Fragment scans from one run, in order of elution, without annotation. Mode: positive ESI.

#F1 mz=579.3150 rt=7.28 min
81.0721 3.4
109.0290 3.3
109.1017 4.5
121.1002 4.0
123.1177 3.5
135.1179 4.1
155.0111 61.8
175.1449 3.3
245.2265 21.0
263.2375 41.1
264.2425 9.3
317.0633 26.6
318.0661 4.6
337.2744 100.0
338.2772 29.4
339.2802 5.3
407.2828 3.4
425.2878 8.2
426.2941 4.2
561.2827 18.3
562.2833 4.3
579.3180 7.5

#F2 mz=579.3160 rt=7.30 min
95.0846 4.5
109.0995 5.7
123.1190 3.3
155.0116 60.0
163.1506 3.4
245.2230 13.9
245.2347 6.2
246.2304 3.4
263.2371 37.1
264.2419 8.1
299.0528 3.3
317.0601 19.3
337.2739 100.0
338.2760 29.2
339.2782 4.9
425.2927 5.7
561.2845 11.4

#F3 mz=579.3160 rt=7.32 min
95.0864 3.8
121.1004 3.4
155.0110 49.1
245.2264 16.0
263.2361 30.9
264.2380 10.3
299.0509 3.3
317.0630 21.5
337.2741 100.0
338.2770 25.3
425.2899 9.8
561.2849 9.9
579.3097 3.5

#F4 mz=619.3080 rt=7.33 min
203.0521 3.7
265.0006 11.2
265.0150 7.7
283.0198 47.2
284.0216 4.6
337.2755 15.1
338.2773 4.2
357.0596 5.0
377.2636 10.0
439.2237 100.0
440.2231 28.0
457.2343 11.8
498.2595 3.3
601.2736 14.8
602.2680 4.0

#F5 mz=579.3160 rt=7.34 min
75.9490 4.9
95.0844 3.5
105.0581 4.0
107.0862 4.1
123.1151 5.5
147.1199 3.1
155.0125 52.3
167.1414 3.3
245.2280 17.4
246.2232 4.5
263.2364 42.2
264.2412 12.8
317.0636 29.1
337.2735 100.0
338.2781 24.7
339.2798 3.0
425.2904 7.0
498.2521 6.0
539.1472 4.0
539.3620 7.2
561.2709 10.2
561.2925 6.0

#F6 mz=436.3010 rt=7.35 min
115.0776 6.5
146.9817 11.2
321.1431 100.0
322.1467 34.6
323.1510 6.9
357.1460 12.1
403.1676 12.2
421.3504 4.6

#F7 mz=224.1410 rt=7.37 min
60.0810 3.4
79.0541 7.9
91.0549 3.3
93.0703 26.3
99.9688 4.6
100.1120 9.3
101.9517 22.7
119.0501 4.8
121.0649 24.1
138.9738 4.7
142.9767 4.6
165.0559 100.0
166.0575 9.8

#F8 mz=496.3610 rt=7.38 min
104.1079 60.5
105.1109 3.1
184.0739 100.0
185.0774 5.8
258.1102 3.4
478.3291 25.4
479.3312 6.8

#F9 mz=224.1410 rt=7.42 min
58.0669 4.5
79.0562 8.7
91.0533 3.5
93.0699 25.0
94.0751 3.3
99.9687 3.2
100.1122 3.4
101.9512 23.7
119.0485 3.3
121.0662 31.3
165.0545 100.0
166.0580 7.1

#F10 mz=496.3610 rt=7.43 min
104.1075 64.5
105.1080 5.7
184.0737 100.0
185.0767 5.3
478.3280 28.1
479.3314 7.0

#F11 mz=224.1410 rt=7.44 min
58.0624 3.8
60.0820 4.0
79.0549 6.7
91.0560 4.1
93.0702 37.3
94.0751 3.7
100.1128 4.3
101.9502 29.5
121.0658 33.2
122.0690 6.9
137.9657 3.4
138.9740 3.6
165.0558 100.0
166.0596 5.6
182.9643 3.3

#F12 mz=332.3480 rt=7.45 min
91.0547 43.3
240.2680 100.0
241.2712 15.9

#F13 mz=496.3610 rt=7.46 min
86.0967 4.2
104.1077 84.7
105.1096 5.5
184.0737 100.0
185.0760 8.0
313.2731 3.9
478.3308 32.9
479.3313 6.0

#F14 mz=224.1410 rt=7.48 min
58.0653 3.4
79.0547 7.3
91.0558 4.8
93.0707 24.9
100.1117 5.2
101.9509 21.1
119.0502 3.4
121.0652 30.3
125.0969 4.9
142.9762 3.5
165.0549 100.0
166.0592 8.7

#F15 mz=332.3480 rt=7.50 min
58.0652 4.7
91.0548 43.1
240.2691 100.0
241.2739 12.8
291.1341 9.4

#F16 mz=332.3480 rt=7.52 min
81.0696 5.7
91.0546 42.2
240.2690 100.0
241.2711 14.1
291.1351 7.2
315.1889 5.2

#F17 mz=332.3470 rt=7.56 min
58.0685 5.5
81.0711 7.6
91.0549 43.9
92.0587 6.4
142.9984 5.9
240.2694 100.0
241.2706 25.4
251.0957 5.3

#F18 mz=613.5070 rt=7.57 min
95.0851 10.0
109.1024 11.1
133.1014 8.6
135.1197 10.2
137.1361 13.1
161.1321 8.0
173.1356 7.8
241.2007 7.6
259.2068 28.9
261.2202 34.8
262.2231 9.7
317.2477 11.7
333.2404 15.7
334.2402 14.8
335.2570 100.0
336.2601 20.5
337.2733 46.1
338.2768 10.3
373.2730 10.2
463.3423 7.9
475.3411 10.3
503.3697 8.9
521.4365 18.3
522.4427 13.3
539.4463 18.7
577.4540 8.1
595.4749 96.5
596.4826 47.3

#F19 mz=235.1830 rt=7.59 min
57.0705 6.3
81.0694 3.2
138.0650 10.3
177.0511 3.2
179.0668 3.2
179.1068 100.0
180.1119 14.2
195.0885 25.2

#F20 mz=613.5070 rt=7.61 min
95.0834 8.3
123.1177 12.8
135.1166 12.2
149.1344 9.4
241.1999 10.5
259.2085 27.6
261.2120 8.3
261.2248 29.4
295.2240 10.6
327.2750 9.1
333.2393 14.8
335.2595 81.6
336.2560 16.1
336.2723 10.7
337.2745 51.7
338.2771 12.1
437.2073 11.5
489.3560 9.8
503.3755 9.2
517.3804 9.3
518.3925 9.4
521.4317 32.1
522.4359 7.3
539.4473 11.7
543.3986 8.3
595.4725 100.0
596.4382 8.8
596.4850 23.7

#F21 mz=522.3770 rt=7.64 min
104.1080 72.9
105.1106 5.4
184.0741 100.0
185.0766 6.6
504.3470 31.0
505.3461 7.8

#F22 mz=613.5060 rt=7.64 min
109.1019 11.5
133.0858 11.4
135.1189 11.0
147.1201 9.1
149.1352 8.5
161.1329 9.7
233.2264 9.0
243.2096 13.3
259.2064 21.9
261.2215 29.0
263.2386 14.6
279.2385 12.5
295.2273 10.9
333.2435 38.4
335.2577 100.0
336.2599 30.1
337.2757 57.9
338.2814 10.4
437.2152 10.7
489.3616 8.8
503.3797 15.8
521.4312 31.8
522.4402 15.7
531.4100 9.3
539.4491 14.2
595.4698 85.0
596.4727 45.4
599.4346 10.4

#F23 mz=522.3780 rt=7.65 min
104.1077 63.9
105.1107 3.7
184.0741 100.0
185.0776 6.0
339.2901 3.5
504.3458 27.1
505.3482 8.7

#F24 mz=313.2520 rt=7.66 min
71.0862 92.8
95.0861 86.5
137.0581 100.0
177.0939 81.7
187.1129 80.4
239.2369 97.5

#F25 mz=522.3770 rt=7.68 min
104.1076 57.8
184.0742 100.0
185.0765 5.7
504.3461 23.8
505.3498 7.1

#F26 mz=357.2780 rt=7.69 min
205.7787 72.0
260.0160 98.1
317.2051 79.0
319.2265 100.0

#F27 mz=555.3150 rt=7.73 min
81.0695 3.1
95.0860 3.1
155.0114 63.7
239.2375 18.3
240.2393 4.7
243.0238 3.3
313.2733 100.0
314.2767 22.0
317.0673 10.9
383.2783 4.7
393.2381 20.9
394.2474 3.2
401.2892 11.5
537.2844 10.6
538.2858 4.5

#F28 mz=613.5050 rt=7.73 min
81.0704 7.7
109.1015 9.3
121.0999 13.3
123.1171 12.4
149.1336 9.8
213.1536 11.7
241.1908 11.0
259.2061 23.9
261.2208 38.6
262.2257 9.7
263.2352 10.1
279.2315 9.0
333.2428 23.7
334.2489 10.5
335.2584 85.1
336.2594 10.7
337.2722 64.1
491.3694 9.6
503.3704 9.6
503.4249 11.1
521.4332 20.6
522.4387 10.8
529.3943 10.5
530.3883 8.2
531.4146 7.6
543.4008 12.1
595.4709 100.0
596.4775 39.1

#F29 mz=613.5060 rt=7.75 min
109.1015 9.4
121.1026 9.0
133.1011 13.9
147.1170 7.6
161.1325 15.8
241.1937 21.0
259.2068 40.2
261.2219 38.6
262.2247 10.2
333.2429 41.9
335.2571 100.0
336.2601 20.2
337.2709 41.8
338.2749 10.6
451.3617 8.1
463.3487 9.3
489.3574 12.7
517.3912 12.6
521.4212 10.9
521.4392 13.2
522.4408 13.6
529.3918 13.7
531.3994 9.0
539.4471 18.7
543.3989 8.3
595.4704 77.9
596.4688 32.7
597.4823 10.5

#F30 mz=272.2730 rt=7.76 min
62.0608 69.8
71.0870 9.3
83.0837 4.4
83.0902 6.9
85.0628 3.8
85.1011 15.2
88.0740 3.1
95.0885 19.2
97.0998 11.0
100.1045 5.9
109.1028 32.4
111.1180 4.6
123.1227 4.3
139.1185 4.0
175.1079 4.1
179.0979 3.6
190.0880 6.6
193.1403 6.7
211.2021 4.8
235.1682 4.1
253.1840 3.5
254.2450 24.2
255.2321 100.0
255.2602 3.7
256.2459 6.3
256.2699 3.5
257.2460 3.8

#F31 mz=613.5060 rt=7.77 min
95.0856 9.5
109.1016 15.6
123.1191 18.0
133.0989 14.3
135.1158 11.0
145.1016 11.9
147.1167 11.3
159.1179 11.3
241.1954 10.5
259.2037 12.9
260.2072 9.3
261.2236 54.5
262.2262 15.3
277.2151 10.5
333.2432 30.8
334.2469 11.6
335.2582 77.4
336.2611 28.1
337.2735 46.5
477.3561 9.5
503.3752 13.6
521.4335 21.1
522.4420 10.4
529.3874 9.4
539.4498 17.5
540.4464 11.0
595.4719 100.0
596.4830 28.1

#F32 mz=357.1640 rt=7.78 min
60.0425 22.4
87.0519 35.5
98.9710 23.4
102.0861 25.4
103.0556 48.8
106.0518 33.9
109.0999 43.4
129.0557 25.4
164.1557 22.0
181.1212 31.2
202.0071 33.7
203.1808 27.8
219.1038 23.4
219.1802 24.4
247.0867 22.0
298.6843 100.0
299.1831 23.9
299.6859 50.3
315.2360 52.7
317.1716 31.9
317.1863 70.1
317.2075 29.9
319.1243 24.4
319.2248 84.9
335.1826 24.9
338.3069 27.6
339.2609 22.0
339.2753 22.4

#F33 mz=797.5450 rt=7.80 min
184.0742 100.0
519.2919 29.2
780.5516 12.8
781.5648 10.9
782.5690 41.6

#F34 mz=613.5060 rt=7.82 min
109.1008 8.7
123.1178 9.3
135.1172 12.0
147.1189 7.4
149.1328 8.2
231.2137 8.6
241.2011 8.3
259.2055 30.9
261.2221 42.4
317.2458 9.0
333.2412 34.7
334.2498 9.3
335.2578 100.0
336.2636 25.9
337.2754 31.0
489.3591 7.7
503.4179 9.9
504.3831 7.3
517.3980 7.0
521.4312 22.0
522.4286 8.2
531.4015 10.6
539.4420 14.5
540.4507 8.1
543.4028 12.3
544.4067 7.5
595.4740 84.5
596.4746 44.7

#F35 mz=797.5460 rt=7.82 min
184.0745 100.0
519.2858 9.8
520.2940 18.5
780.5600 27.6
781.5493 15.7
782.5671 55.4
783.5692 12.5

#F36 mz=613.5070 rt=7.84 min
95.0861 7.0
123.1217 8.0
147.1168 8.6
161.1292 7.9
173.1312 7.9
177.1650 7.8
241.1950 9.5
243.2139 6.8
259.2072 32.8
261.2224 46.3
262.2227 7.7
297.2459 6.7
317.2490 11.3
333.2451 46.4
335.2593 93.6
336.2600 22.3
337.2747 50.6
338.2770 8.8
489.3556 11.8
517.3878 9.2
521.4370 18.6
522.4274 12.9
529.3947 7.3
539.4402 19.0
543.4089 11.1
544.4050 8.0
595.4723 100.0
596.4753 42.9

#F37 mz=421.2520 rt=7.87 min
146.9824 29.9
203.0450 13.3
221.0566 12.7
321.1437 100.0
322.1466 14.2

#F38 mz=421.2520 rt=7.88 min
146.9831 28.0
203.0449 12.4
221.0549 11.8
321.1437 100.0
322.1464 11.1
341.1728 7.5

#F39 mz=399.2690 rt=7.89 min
57.0696 5.3
83.0851 14.5
98.9848 5.3
101.0967 20.4
125.0022 5.0
143.0098 14.3
199.0744 100.0
200.0787 10.4
243.1029 6.2
283.2710 7.3
296.2935 11.0
299.1621 65.3
300.1627 9.4
357.1484 25.8
358.1501 13.3

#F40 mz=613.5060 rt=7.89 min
109.1021 8.2
121.1014 10.0
123.1174 9.0
135.1127 15.8
147.1173 7.8
161.1347 7.4
163.1491 7.4
173.1294 10.0
241.1895 14.0
243.2124 7.3
259.2039 33.3
260.2097 8.2
261.2208 45.1
262.2283 7.3
333.2438 31.3
334.2526 9.7
335.2590 100.0
336.2574 21.1
337.2736 40.6
338.2792 9.9
339.2856 9.5
503.3589 6.7
521.4383 28.2
522.4443 6.8
529.3912 7.9
539.4492 14.5
595.4716 82.7
596.4763 48.9

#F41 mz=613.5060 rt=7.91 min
95.0851 7.8
109.1019 13.5
121.1027 8.0
147.1155 10.9
151.1540 6.8
161.1335 9.8
163.1500 8.1
175.1447 9.4
259.2036 25.6
261.2193 38.0
262.2221 10.5
269.2281 7.2
333.2404 20.6
334.2429 8.8
335.2571 94.8
336.2652 19.7
337.2688 32.3
337.2849 19.8
338.2765 12.1
373.2758 7.3
475.3427 7.3
489.3605 15.2
503.3702 12.7
521.4323 17.4
539.4491 8.9
595.4724 100.0
596.4749 21.1
597.4801 12.5

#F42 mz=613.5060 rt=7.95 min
81.0691 10.3
95.0865 10.3
109.1017 11.5
121.1033 10.8
135.1177 8.6
137.1328 7.3
147.1187 12.0
149.1318 10.2
161.1337 9.5
173.1347 6.8
175.1480 7.2
241.1941 13.7
243.2091 8.9
259.2055 32.7
261.2207 46.0
333.2416 22.8
335.2592 100.0
336.2606 22.7
337.2725 35.8
338.2755 14.3
489.3566 10.3
503.3713 8.7
521.4376 22.0
539.4481 14.8
543.4150 8.9
595.4716 79.2
596.4784 52.3
597.4798 12.0

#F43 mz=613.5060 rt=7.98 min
95.0870 7.7
109.1016 11.3
121.1022 8.0
149.1319 16.4
159.1160 9.5
241.1911 10.3
243.2056 12.4
259.2069 34.6
260.2095 8.5
261.2204 40.9
262.2256 9.0
333.2426 34.3
335.2586 100.0
336.2625 25.7
337.2731 47.9
338.2801 11.3
341.2873 9.4
490.3563 9.3
503.3743 18.4
517.3926 10.3
521.4147 8.0
521.4423 18.7
531.4050 8.2
539.4502 9.3
543.4083 9.7
595.4711 78.7
596.4725 43.9
597.4772 20.3

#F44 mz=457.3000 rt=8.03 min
55.0540 3.1
71.0493 5.6
83.0861 26.9
101.0600 9.9
101.0962 3.9
111.0451 34.9
129.0553 84.5
130.0601 5.8
141.0916 15.9
147.0659 14.1
147.1159 4.1
175.1125 4.4
193.1215 9.1
211.1334 100.0
212.1370 13.9
229.1438 77.9
230.1474 9.0
247.1572 4.2
311.2227 6.4
321.1667 4.8
329.2334 16.7
337.2742 3.3
339.1803 21.0
340.1839 4.4
357.1916 11.0
421.2594 6.5
439.2679 15.8
440.2722 4.3

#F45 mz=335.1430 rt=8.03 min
67.0543 39.2
69.0688 20.3
71.0854 44.2
81.0706 98.2
83.0843 27.0
93.0716 26.5
95.0858 100.0
96.0887 32.3
97.1039 22.1
107.0902 29.4
109.1017 53.2
111.1186 29.3
123.1148 64.0
125.0979 19.0
126.1012 19.5
133.1018 28.2
135.1180 46.1
147.1230 21.8
149.1316 20.1
159.1193 20.3
163.1475 46.3
164.1495 17.0
175.1443 28.7
187.1482 25.2
243.2169 23.1
261.2211 28.2
263.2392 30.9
303.2974 27.8

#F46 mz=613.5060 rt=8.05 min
109.1035 14.6
123.1184 12.3
147.1191 8.7
149.1306 8.6
173.1333 8.5
175.1482 11.1
241.2000 8.5
243.2080 12.8
259.2052 31.2
261.2210 52.9
262.2254 18.0
333.2418 38.3
334.2445 11.4
335.2591 96.8
336.2612 39.0
337.2710 48.7
338.2773 13.3
489.3588 14.4
503.3813 9.7
521.4196 8.9
521.4431 19.0
529.3947 9.5
531.4123 10.2
539.4422 26.3
543.3965 9.1
595.4686 100.0
596.4738 36.9
597.4752 9.2

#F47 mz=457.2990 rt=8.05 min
71.0505 15.7
83.0854 53.5
89.0599 16.3
111.0438 31.7
120.9656 32.8
129.0556 100.0
130.0621 11.9
139.0397 40.8
141.0915 10.3
147.0666 14.8
211.1327 95.6
212.1354 14.3
229.1448 89.3
230.1443 23.8
247.1586 13.7
287.2379 11.4
329.2096 10.4
329.2340 9.7
335.1515 11.7
337.2744 64.1
338.2720 23.0
339.1818 12.6
359.2556 17.9
376.1771 19.9
411.3606 11.3
439.2232 22.2
439.2742 17.3
457.2937 22.9

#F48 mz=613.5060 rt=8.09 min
81.0692 7.4
95.0878 9.1
109.0996 8.2
135.1233 8.4
163.1500 8.4
243.2113 7.7
259.2095 25.4
261.2205 39.8
262.2280 14.3
263.2332 7.5
333.2427 20.7
335.1137 8.2
335.1328 12.1
335.2590 88.3
336.2601 18.4
337.2734 29.9
338.2763 12.2
477.3576 8.0
489.3520 8.0
503.3703 17.9
517.3915 9.9
521.4340 23.4
529.3838 12.0
539.4454 12.9
543.4036 13.6
595.4708 100.0
596.4597 13.5
596.4836 26.8

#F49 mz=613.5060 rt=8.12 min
95.0874 11.8
109.1026 17.0
121.1015 9.7
123.1163 9.7
135.1175 13.7
161.1365 16.2
241.1890 17.2
243.2114 8.7
259.2060 35.6
260.2068 8.1
261.2223 52.4
262.2253 14.1
333.2399 22.3
334.2490 7.8
335.1247 20.3
335.2597 94.0
336.2667 12.4
337.2744 39.2
338.2754 8.3
489.3573 10.6
521.4405 28.4
529.3818 8.5
531.4080 9.3
539.4461 13.6
543.4055 9.9
595.4731 100.0
596.4706 34.4
597.4715 7.8

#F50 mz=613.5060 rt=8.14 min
95.0870 9.2
109.1010 12.4
121.1020 6.0
123.1186 10.9
173.1278 8.3
241.1919 8.0
243.2117 9.0
259.2058 22.8
259.2169 6.3
260.2059 8.5
261.2205 48.8
323.2664 7.1
333.2424 21.7
335.2597 100.0
336.2627 17.9
337.2734 48.5
338.2816 11.4
491.3759 7.0
503.3726 15.7
504.3767 10.9
515.3779 7.9
521.4361 25.4
530.3832 7.9
539.4449 14.9
543.3955 6.2
595.4721 73.3
596.4764 25.0
597.4838 7.8

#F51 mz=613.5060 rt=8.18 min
109.1021 13.9
123.1191 16.0
135.1176 10.6
159.1195 13.3
161.1345 10.4
163.1493 13.3
177.1642 9.0
243.2055 11.6
259.2062 48.3
261.2208 42.9
262.2248 13.1
295.2285 11.3
333.2408 32.2
334.2372 13.7
335.2579 83.8
336.2638 19.3
337.2768 43.8
369.3292 9.5
503.3758 9.7
521.4208 14.1
521.4434 13.7
522.4424 15.9
529.3910 13.3
539.4593 17.0
543.4030 21.0
595.4705 100.0
596.4742 33.1
597.4788 15.7

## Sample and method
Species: Camellia sinensis
Run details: material: green tea
Study: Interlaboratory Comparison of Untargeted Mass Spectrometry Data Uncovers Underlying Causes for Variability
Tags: natural products, green tea, comparison
MassIVE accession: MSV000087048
